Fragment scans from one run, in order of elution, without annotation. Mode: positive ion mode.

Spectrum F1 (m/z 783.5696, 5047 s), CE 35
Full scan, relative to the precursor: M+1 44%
mz,intensity
503.4655,999
646.5617,527
752.5792,488
749.7065,457
505.4052,411
364.2067,400
531.1854,372
524.2932,371
766.5002,346
722.4070,344

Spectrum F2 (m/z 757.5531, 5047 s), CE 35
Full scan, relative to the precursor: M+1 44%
mz,intensity
517.4315,999
741.4951,949
498.5518,654
281.0290,569
597.2025,549
740.5688,548
654.6803,527
742.8597,465
480.3849,464
502.6624,449

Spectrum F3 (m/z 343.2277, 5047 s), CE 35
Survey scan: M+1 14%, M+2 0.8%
mz,intensity
325.3763,999
245.1169,772
324.3665,546
177.0825,422
149.0279,148
243.1866,127
307.3505,84
287.2566,83
259.1747,79
163.0744,73

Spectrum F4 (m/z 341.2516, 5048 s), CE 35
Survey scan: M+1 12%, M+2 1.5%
mz,intensity
323.2333,999
247.2818,78
135.0670,54
217.1383,42
121.0126,42
231.0829,40
109.0022,32

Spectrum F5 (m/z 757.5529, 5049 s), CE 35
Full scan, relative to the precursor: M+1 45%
mz,intensity
497.5101,999
501.5266,840
739.5266,514
479.4054,437
281.2256,152
472.4081,139
719.1151,139
528.5792,129
415.2314,128
610.2963,111

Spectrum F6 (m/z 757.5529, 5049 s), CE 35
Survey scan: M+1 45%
mz,intensity
741.5668,999
573.3068,903
660.7568,780
479.3548,682
517.5448,681
671.3978,537
480.3359,489
609.4153,489
497.3226,489
586.6963,488

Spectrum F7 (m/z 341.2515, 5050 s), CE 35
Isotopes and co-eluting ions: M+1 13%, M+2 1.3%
mz,intensity
323.2946,999
247.2734,71
135.0771,56
217.1588,37
121.0546,36
149.1298,35
243.2310,32
203.0897,32
231.1114,31

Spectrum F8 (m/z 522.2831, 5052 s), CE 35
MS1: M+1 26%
mz,intensity
337.2944,999
504.2277,125

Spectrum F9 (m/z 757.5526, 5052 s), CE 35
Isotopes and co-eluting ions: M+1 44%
mz,intensity
501.6675,999
502.6574,857
740.5445,672
281.1697,672
517.3768,457
727.4152,414
479.5453,350
423.2095,290
583.4934,276
416.0373,275

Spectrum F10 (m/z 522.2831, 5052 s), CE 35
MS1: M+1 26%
mz,intensity
339.3277,999
338.3030,515
337.3172,506
506.3779,176

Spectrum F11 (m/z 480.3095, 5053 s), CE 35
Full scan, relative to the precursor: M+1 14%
mz,intensity
339.3584,999
302.3245,82
462.3537,72
286.1335,34

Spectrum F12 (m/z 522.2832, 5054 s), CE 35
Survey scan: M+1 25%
mz,intensity
337.2806,999
504.3589,93

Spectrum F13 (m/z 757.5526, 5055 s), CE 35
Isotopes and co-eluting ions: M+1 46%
mz,intensity
501.4645,999
479.5532,678
739.0837,599
497.4748,577
573.4903,241
595.4715,199
724.4330,177
481.6786,162
548.3821,162
539.4382,147

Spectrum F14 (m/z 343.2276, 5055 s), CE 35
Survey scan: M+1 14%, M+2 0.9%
mz,intensity
286.2126,999
328.2838,947
162.0223,846
206.0453,422
205.0544,395
189.0835,331
207.1622,327
327.2815,282
148.0412,227
188.0648,218

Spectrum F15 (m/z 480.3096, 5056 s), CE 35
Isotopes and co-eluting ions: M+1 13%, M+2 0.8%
mz,intensity
339.3714,999
462.2672,73

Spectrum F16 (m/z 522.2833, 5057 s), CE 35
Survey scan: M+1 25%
mz,intensity
337.2685,999
504.2380,112

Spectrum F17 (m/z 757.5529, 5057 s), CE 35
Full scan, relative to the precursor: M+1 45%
mz,intensity
501.3606,999
497.4207,892
739.5027,492
738.6155,408
711.4184,294
698.2684,265
576.5250,256
375.9979,199
721.2148,181
603.1165,121

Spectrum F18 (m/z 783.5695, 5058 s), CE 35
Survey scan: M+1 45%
mz,intensity
711.3543,999
764.9502,646
765.5865,452
756.1140,401
578.6452,329
503.3976,258
717.9130,248
501.3029,247
610.1397,206
589.3381,196

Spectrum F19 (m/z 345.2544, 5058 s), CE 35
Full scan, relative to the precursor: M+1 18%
mz,intensity
286.2341,999
328.3881,868
162.0928,754
205.0386,394
206.0719,358
189.1139,290
207.0669,283
188.1198,222
148.0706,182
327.3972,175

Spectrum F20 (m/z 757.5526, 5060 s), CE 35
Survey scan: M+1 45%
mz,intensity
501.5818,999
497.3669,781
739.4371,773
479.3970,354
696.5789,227
573.1105,200
738.5032,176
711.3095,160
451.2094,113
509.4240,113

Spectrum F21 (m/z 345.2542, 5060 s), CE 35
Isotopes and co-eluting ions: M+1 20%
mz,intensity
286.2422,999
328.2843,955
161.9992,871
205.0280,399
206.0466,377
207.0755,306
188.9785,299
187.9914,260
148.0412,223
174.1241,212

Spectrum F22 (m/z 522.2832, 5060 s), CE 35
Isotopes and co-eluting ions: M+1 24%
mz,intensity
338.2878,999
337.3401,342
505.3499,125
504.5192,55

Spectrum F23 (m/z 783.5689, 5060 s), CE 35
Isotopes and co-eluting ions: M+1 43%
mz,intensity
711.3869,999
462.9183,900
750.4346,680
765.5798,609
742.3188,539
573.1368,534
628.2443,439
689.9254,439
591.4147,364
662.4484,316

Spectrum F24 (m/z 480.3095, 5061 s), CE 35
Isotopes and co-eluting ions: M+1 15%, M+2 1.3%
mz,intensity
339.2969,999
462.4240,60
302.3279,31

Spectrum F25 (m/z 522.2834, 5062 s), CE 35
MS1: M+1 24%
mz,intensity
338.3046,999
337.3218,300
505.3154,161
504.3839,34

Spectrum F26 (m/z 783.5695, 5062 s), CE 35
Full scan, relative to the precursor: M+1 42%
mz,intensity
521.3357,999
503.6506,897
766.3510,503
598.5345,482
505.7728,480
711.5604,461
475.5569,440
604.5721,426
501.3529,399
343.3511,359

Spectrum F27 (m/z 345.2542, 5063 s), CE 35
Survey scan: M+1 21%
mz,intensity
286.2597,999
328.2435,962
162.0842,907
206.0560,453
205.0946,424
207.1009,382
189.0370,369
188.0434,282
148.0918,229
160.0886,206

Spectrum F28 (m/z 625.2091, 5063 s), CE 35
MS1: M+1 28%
mz,intensity
487.0381,999
607.1705,630
349.2276,220
241.1736,107
469.2930,92
504.1722,89
505.2599,89
366.9329,86
589.3729,62
384.2301,53

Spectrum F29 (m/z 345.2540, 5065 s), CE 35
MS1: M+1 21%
mz,intensity
286.2705,999
162.0755,939
328.3016,897
206.0776,486
205.0914,442
189.0530,376
207.1247,373
188.0681,281
148.0620,241
174.0849,205

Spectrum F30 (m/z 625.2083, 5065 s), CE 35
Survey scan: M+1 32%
mz,intensity
487.1218,999
607.3365,594
241.1584,207
349.1754,180
606.5810,153
504.0692,119
589.3997,92
561.4124,78
469.2343,71
505.1232,67

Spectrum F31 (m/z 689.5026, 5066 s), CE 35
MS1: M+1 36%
mz,intensity
509.3122,999
671.4785,941
345.2033,534
508.2762,223
455.2443,153
672.8603,130
596.1229,117
516.5660,113
520.2069,113
568.6222,109

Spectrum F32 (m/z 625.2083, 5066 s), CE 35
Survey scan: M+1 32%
mz,intensity
608.3663,999
488.1108,909
487.3182,757
607.5980,418
506.2881,162
373.2734,129
349.1029,117
568.4781,104
241.1395,98
505.1256,98

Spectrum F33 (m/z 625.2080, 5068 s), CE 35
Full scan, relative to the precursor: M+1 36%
mz,intensity
487.0980,999
607.2870,547
349.2476,237
241.1509,122
367.1635,95
504.1998,74
505.1865,68
581.3591,49
469.1403,47
561.3785,45

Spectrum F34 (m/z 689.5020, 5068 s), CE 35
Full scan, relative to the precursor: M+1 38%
mz,intensity
509.3181,999
345.4092,642
671.2687,551
643.4007,427
455.0799,367
568.3409,162
546.3770,123
654.9574,110
362.2892,105
593.2499,99

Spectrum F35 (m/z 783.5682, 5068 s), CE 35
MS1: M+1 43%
mz,intensity
738.0609,999
766.1876,708
425.4053,545
501.4684,440
580.4407,422
648.3406,400
731.0042,383
504.3170,321
427.6643,266
519.6125,266

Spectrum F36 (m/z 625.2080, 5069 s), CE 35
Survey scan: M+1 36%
mz,intensity
608.3420,999
488.0802,901
607.5123,431
487.0372,392
566.1971,200
582.6386,146
563.2284,110
536.8168,95
444.4991,92
477.3393,79

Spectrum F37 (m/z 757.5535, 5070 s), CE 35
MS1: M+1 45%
mz,intensity
497.4164,999
501.3491,797
479.3826,606
413.2976,540
740.4406,307
519.4483,243
707.5743,234
281.2182,193
399.3844,185
683.7880,137

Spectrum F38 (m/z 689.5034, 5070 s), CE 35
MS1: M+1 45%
mz,intensity
345.3932,999
509.2835,738
671.4771,440
615.3477,248
568.3047,239
455.2383,234
523.5235,166
517.5622,165
658.5746,124
592.5280,97

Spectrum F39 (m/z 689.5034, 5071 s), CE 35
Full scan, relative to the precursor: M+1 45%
mz,intensity
671.8671,999
646.1503,562
345.2233,467
505.5329,401
589.4186,400
448.4688,360
510.2788,325
527.0126,308
609.4457,294
654.5125,268

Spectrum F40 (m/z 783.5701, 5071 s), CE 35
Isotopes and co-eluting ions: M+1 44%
mz,intensity
503.5059,999
766.5248,865
440.2432,590
767.2941,528
604.3386,527
505.4987,465
502.4144,434
742.7184,402
511.2381,377
403.9745,372

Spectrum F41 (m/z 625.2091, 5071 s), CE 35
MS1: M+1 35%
mz,intensity
608.1405,999
488.0806,686
487.3574,265
582.5037,183
590.6465,171
241.0940,139
608.7971,138
349.1618,91
557.4759,89
345.2317,75

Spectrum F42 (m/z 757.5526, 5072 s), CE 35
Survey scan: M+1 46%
mz,intensity
501.5424,999
497.4729,604
739.9474,513
413.3828,512
395.3483,469
281.2045,340
585.9713,291
479.6759,241
415.1567,217
711.2258,198

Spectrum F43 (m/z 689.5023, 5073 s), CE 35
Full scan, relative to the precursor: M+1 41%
mz,intensity
672.3124,999
510.4836,425
627.0334,350
526.4061,348
559.4081,250
682.0139,240
644.8506,230
680.9247,218
649.8430,208
508.6672,207

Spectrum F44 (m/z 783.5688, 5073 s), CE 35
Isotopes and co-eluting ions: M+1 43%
mz,intensity
738.7117,999
411.4021,597
656.1263,527
504.5232,457
760.9233,430
766.6684,419
609.6169,369
414.3087,352
387.3288,317
505.3379,264

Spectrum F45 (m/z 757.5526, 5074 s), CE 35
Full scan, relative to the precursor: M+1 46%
mz,intensity
741.4998,999
415.2338,329
503.5962,246
498.4061,230
414.2452,185
639.2769,161
681.1553,155
502.5956,138
565.6935,115
742.4127,108

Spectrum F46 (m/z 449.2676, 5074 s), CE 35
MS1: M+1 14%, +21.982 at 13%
mz,intensity
431.2998,999
263.1022,476
294.0368,391
411.7641,332
272.1636,284
317.1639,254
403.4280,254
420.8344,241
364.2038,239
435.4030,224

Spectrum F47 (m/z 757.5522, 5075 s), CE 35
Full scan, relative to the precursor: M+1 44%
mz,intensity
501.4599,999
497.5512,647
413.2493,596
739.5960,512
479.4205,414
740.5516,372
281.2430,142
734.8087,114
395.3338,114
748.6941,109

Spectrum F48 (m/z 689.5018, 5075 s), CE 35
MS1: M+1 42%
mz,intensity
672.1631,999
654.4592,462
674.2136,365
652.7429,364
625.5099,336
505.3090,260
623.3873,220
602.7139,219
529.9280,199
368.4435,148

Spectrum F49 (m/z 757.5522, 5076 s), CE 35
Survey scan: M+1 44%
mz,intensity
498.4182,999
741.6370,911
480.4246,687
714.6375,621
419.1115,556
574.6160,555
501.5614,494
499.4688,444
731.7444,444
497.7458,401

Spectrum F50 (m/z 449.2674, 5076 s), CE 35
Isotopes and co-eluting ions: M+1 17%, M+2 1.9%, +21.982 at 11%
mz,intensity
431.4222,999
337.2276,579
411.4355,493
384.4674,404
317.2629,266
360.2888,234
376.2602,234
367.9195,182
412.1530,176
215.8785,169

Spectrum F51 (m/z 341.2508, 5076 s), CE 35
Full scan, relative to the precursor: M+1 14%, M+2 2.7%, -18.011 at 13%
mz,intensity
323.2096,999
217.1295,174
151.0354,161
231.1057,141
257.2682,115
203.1839,107
229.1192,102
189.1108,100
285.1735,99
245.2176,96

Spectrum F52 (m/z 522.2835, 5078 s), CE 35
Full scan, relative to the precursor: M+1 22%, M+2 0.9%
mz,intensity
337.3055,999
504.3536,95
503.5465,43

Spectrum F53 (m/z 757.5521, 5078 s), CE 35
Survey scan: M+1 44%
mz,intensity
740.6474,999
497.9760,663
501.3198,639
741.3795,529
281.0522,444
723.7216,348
502.2701,316
479.4789,284
744.9468,196
324.8426,185

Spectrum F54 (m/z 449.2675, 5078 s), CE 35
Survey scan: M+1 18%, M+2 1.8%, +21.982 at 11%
mz,intensity
431.2960,999
411.3329,807
384.3687,689
440.3559,618
403.2111,496
375.8876,379
417.4181,280
366.2577,188
317.2391,176
265.1333,169

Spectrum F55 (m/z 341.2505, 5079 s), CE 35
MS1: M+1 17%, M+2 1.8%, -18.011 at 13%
mz,intensity
323.2707,999
217.0707,181
285.3001,163
151.0496,160
231.1115,153
203.1725,148
257.1772,126
229.1002,118
191.0752,114
189.0908,98

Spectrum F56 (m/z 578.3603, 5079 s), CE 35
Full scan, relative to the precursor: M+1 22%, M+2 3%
mz,intensity
402.4553,999
331.2536,384
398.3149,357
560.5551,136
496.5450,90
248.1505,74
559.9175,72
313.2510,39
501.4783,36
479.4302,35

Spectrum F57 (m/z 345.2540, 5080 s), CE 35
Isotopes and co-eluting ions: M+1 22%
mz,intensity
286.2974,999
328.3022,977
162.0540,840
205.0352,434
206.0663,428
189.0994,350
207.0696,349
188.0722,298
148.0164,232
173.9883,227

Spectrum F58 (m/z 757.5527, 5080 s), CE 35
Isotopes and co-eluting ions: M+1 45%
mz,intensity
739.5086,999
497.3615,475
501.4969,388
479.4253,260
703.8202,216
711.6000,206
395.2982,178
682.5972,174
413.1545,168
697.3317,136

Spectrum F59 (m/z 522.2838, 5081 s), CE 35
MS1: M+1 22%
mz,intensity
337.2922,999
504.3859,103
503.6060,71

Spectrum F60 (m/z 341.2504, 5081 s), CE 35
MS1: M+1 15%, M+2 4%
mz,intensity
323.2584,999
217.1807,235
151.0441,172
231.1781,157
203.1707,145
257.1575,143
285.2872,142
191.1755,126
189.1413,115
247.2847,89

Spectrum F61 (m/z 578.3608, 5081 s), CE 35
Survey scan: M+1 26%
mz,intensity
402.4250,999
398.3252,492
331.3568,450
560.4609,196
496.5119,106
248.1401,81
559.7884,73
440.4732,56
550.5449,55
452.3857,53

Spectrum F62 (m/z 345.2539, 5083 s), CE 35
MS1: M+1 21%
mz,intensity
286.2585,999
328.2922,866
162.0253,765
205.0707,383
206.0692,370
207.1752,297
189.0360,291
188.0839,256
147.9794,213
174.0910,196

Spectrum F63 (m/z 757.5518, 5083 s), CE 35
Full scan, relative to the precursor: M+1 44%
mz,intensity
497.4813,999
501.4193,814
739.6287,424
479.3928,368
747.5466,177
567.5416,154
364.0179,153
366.6870,137
395.4257,125
738.6086,120

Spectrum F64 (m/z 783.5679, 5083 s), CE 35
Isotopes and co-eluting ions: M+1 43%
mz,intensity
765.4405,999
737.3592,846
773.8809,814
722.5612,755
768.6451,755
747.5870,667
721.5270,613
764.6069,579
431.3347,574
720.9067,574

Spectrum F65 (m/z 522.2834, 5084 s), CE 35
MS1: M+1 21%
mz,intensity
337.3582,999
504.3260,107
503.5521,72

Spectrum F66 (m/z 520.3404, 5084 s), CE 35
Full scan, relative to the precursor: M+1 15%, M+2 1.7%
mz,intensity
502.4439,999
184.0135,530
271.2124,31

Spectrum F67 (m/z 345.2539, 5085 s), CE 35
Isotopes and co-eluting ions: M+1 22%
mz,intensity
286.2796,999
328.2888,956
162.1051,866
206.0628,437
205.0830,426
207.0878,343
188.9802,335
188.0063,280
147.9818,214
174.1404,198

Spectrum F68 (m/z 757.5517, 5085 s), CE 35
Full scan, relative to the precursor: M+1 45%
mz,intensity
501.3872,999
497.4965,900
738.5503,868
739.6166,685
479.4035,403
726.1965,226
498.4498,155
724.4926,155
523.2245,137
670.4569,126

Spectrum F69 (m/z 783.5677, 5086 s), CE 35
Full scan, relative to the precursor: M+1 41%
mz,intensity
723.8945,999
755.5663,954
765.3936,952
615.0562,678
610.8516,673
675.1602,624
702.6874,622
508.5652,581
657.2052,580
511.3956,561

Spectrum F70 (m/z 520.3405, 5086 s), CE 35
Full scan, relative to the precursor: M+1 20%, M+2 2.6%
mz,intensity
502.4382,999
184.1062,485
506.5914,35

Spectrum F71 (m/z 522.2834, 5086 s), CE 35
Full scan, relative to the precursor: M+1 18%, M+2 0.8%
mz,intensity
338.3806,999
505.2534,283
337.3286,239

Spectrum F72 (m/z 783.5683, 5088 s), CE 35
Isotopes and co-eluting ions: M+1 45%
mz,intensity
765.4979,999
764.4249,749
733.5424,684
523.2390,569
751.4277,511
380.2050,489
766.5950,455
447.1837,452
563.4996,412
624.1395,412

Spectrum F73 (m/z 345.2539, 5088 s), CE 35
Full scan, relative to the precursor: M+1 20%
mz,intensity
286.2165,999
328.3123,951
162.0504,905
206.0569,470
205.0637,444
207.1137,367
189.0218,352
188.1091,286
148.0519,253
329.3083,222

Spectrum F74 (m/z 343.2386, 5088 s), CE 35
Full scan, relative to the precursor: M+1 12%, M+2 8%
mz,intensity
284.2362,999
325.3059,534
205.0124,522
243.1321,399
326.2491,327
233.2058,255
186.0402,250
324.3639,243
245.1328,182
193.0940,170

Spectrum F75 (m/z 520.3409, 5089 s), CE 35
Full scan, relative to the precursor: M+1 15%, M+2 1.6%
mz,intensity
502.5379,999
184.0188,587
490.1685,30

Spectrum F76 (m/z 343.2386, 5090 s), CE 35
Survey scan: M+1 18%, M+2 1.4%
mz,intensity
284.2209,999
205.0549,523
326.2524,357
325.2836,330
243.1575,326
186.0421,277
233.1839,252
245.2364,184
193.1217,150
200.1144,127

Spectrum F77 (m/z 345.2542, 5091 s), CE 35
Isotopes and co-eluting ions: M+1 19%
mz,intensity
286.2491,999
328.3085,876
162.0142,784
206.0434,449
205.0946,412
207.0904,352
189.0143,307
188.0725,250
147.9949,231
287.2790,215

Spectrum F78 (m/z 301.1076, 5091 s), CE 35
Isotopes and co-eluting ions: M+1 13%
mz,intensity
233.0714,999

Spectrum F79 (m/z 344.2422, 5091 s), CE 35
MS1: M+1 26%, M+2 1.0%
mz,intensity
284.1889,999
205.0962,432
243.1519,366
326.2337,364
186.0433,288
285.2120,200
325.2804,198
245.1461,187
233.1697,184
200.1165,139

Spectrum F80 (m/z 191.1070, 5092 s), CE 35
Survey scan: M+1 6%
mz,intensity
173.0713,999
145.0175,611
155.0812,523
162.9879,483
148.9554,208
116.9549,155
104.9925,100
135.0726,93
90.9377,92
107.0471,78

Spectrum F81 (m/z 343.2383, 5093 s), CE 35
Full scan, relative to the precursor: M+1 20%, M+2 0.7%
mz,intensity
284.1945,999
205.0726,500
243.1459,370
326.2970,359
233.0864,249
186.1649,245
325.2972,221
245.1379,176
193.1867,164
272.2771,125

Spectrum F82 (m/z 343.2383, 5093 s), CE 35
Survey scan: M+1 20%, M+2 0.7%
mz,intensity
284.2377,999
205.0794,466
243.1772,421
326.2397,329
186.1105,282
285.2037,208
325.3774,203
245.1598,203
233.1746,194
200.1507,158

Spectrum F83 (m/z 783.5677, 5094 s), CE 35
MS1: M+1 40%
mz,intensity
766.1637,999
503.3462,733
738.1024,649
446.7719,446
766.7948,377
758.7540,335
713.7392,334
762.6832,315
653.9634,314
501.1335,314

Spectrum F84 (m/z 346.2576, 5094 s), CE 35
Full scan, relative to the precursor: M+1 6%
mz,intensity
286.2578,999
161.9971,816
328.3066,800
206.0851,451
205.0489,439
207.0863,376
189.0087,336
329.3532,281
287.3115,270
188.0514,255

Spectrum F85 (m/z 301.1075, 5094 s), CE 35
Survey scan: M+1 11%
mz,intensity
233.0097,999
286.1115,40

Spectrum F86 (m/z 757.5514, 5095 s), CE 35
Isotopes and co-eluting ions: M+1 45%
mz,intensity
497.3828,999
501.2809,972
479.4502,784
739.4482,577
740.2977,466
281.1722,257
573.3599,213
495.1920,190
244.8259,141
347.1082,132

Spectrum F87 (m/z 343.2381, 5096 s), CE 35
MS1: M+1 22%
mz,intensity
284.2443,999
205.1660,466
243.2373,410
326.2710,362
186.1404,303
233.1923,198
245.2243,187
325.3003,160
285.2284,149
200.2069,148

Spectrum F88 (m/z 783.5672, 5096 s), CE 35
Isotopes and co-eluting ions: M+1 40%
mz,intensity
765.9968,999
442.3521,316
766.8754,265
612.1516,265
738.7647,255
549.3486,218
550.2815,170
724.8466,170
501.6548,158
430.4434,146

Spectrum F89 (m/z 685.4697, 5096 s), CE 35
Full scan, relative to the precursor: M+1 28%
mz,intensity
493.3961,999
667.3757,915
343.2931,372
503.3796,276
455.9760,235
585.3441,230
433.2517,218
525.0554,192
565.2569,185
662.0247,185

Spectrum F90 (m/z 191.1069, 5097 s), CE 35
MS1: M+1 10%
mz,intensity
172.9635,999
145.0194,623
155.0532,580
163.0124,513
149.0191,205
117.0210,146
104.9522,109
90.9357,104
134.9791,97
106.9927,78

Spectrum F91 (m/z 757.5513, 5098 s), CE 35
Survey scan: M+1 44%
mz,intensity
497.4808,999
501.4486,667
479.3974,559
502.9889,371
739.5860,350
689.1436,236
668.6323,210
573.3029,157
595.2019,143
415.6598,135

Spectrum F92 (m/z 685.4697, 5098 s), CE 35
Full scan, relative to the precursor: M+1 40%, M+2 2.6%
mz,intensity
667.0159,999
493.5764,810
523.3513,669
618.9916,323
587.3364,323
524.9866,296
667.9030,288
524.2778,284
343.2750,252
651.4154,246

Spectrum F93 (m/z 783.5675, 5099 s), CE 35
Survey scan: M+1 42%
mz,intensity
740.9360,999
765.6596,729
752.2936,553
644.6431,545
656.7746,458
442.2116,434
441.1854,412
503.5120,411
263.2286,387
766.3862,342

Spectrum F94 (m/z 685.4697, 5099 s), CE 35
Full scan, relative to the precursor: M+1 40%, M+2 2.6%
mz,intensity
668.4600,999
343.3601,984
636.8143,471
514.6601,461
466.1088,294
393.3469,285
493.7738,236
622.1707,215
539.2461,203
454.1605,190

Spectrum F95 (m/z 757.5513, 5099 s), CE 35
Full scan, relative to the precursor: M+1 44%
mz,intensity
502.3321,999
498.4111,666
723.6402,595
480.7740,444
504.1055,385
741.6640,361
399.0547,211
282.0990,199
616.6255,199
368.0073,190

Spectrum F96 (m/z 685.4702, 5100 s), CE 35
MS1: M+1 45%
mz,intensity
493.4572,999
523.9344,589
343.2960,352
523.1985,324
666.2405,117
668.0568,110
620.7698,101
667.2403,95
625.3947,95
641.1484,83

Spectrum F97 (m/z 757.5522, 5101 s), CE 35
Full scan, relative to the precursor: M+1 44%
mz,intensity
497.4120,999
501.3749,659
739.3274,472
479.3660,301
740.5201,179
414.0515,135
502.6536,119
281.2690,76
517.1800,76
349.2672,65

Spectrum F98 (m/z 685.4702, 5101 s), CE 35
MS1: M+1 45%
mz,intensity
493.5450,999
515.1561,541
668.5165,530
667.7773,473
494.3582,445
485.6836,369
612.8988,246
640.2565,226
677.5777,199
654.2007,197

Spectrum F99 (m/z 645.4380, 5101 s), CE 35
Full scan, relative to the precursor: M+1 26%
mz,intensity
263.2919,999
627.4271,907
626.5583,802
245.1118,744
549.3364,623
340.9720,476
304.7755,432
296.2538,378
453.5508,284
489.5003,283

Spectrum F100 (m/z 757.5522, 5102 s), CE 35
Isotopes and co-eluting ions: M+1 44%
mz,intensity
417.1804,999
480.4788,641
707.0235,589
727.5187,415
741.5458,360
501.2499,349
633.2158,308
671.6290,294
742.6197,283
456.3989,254

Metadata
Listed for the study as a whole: Petroselinum crispum, blank sample
Mass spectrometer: LTQ-FT (Thermo Fisher Scientific)
Sample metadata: organism: Petroselinum crispum; treatment: cultivation shelf grown, 34S labeled; tissue: root
Dataset: LC-MS analysis of parsley
Repository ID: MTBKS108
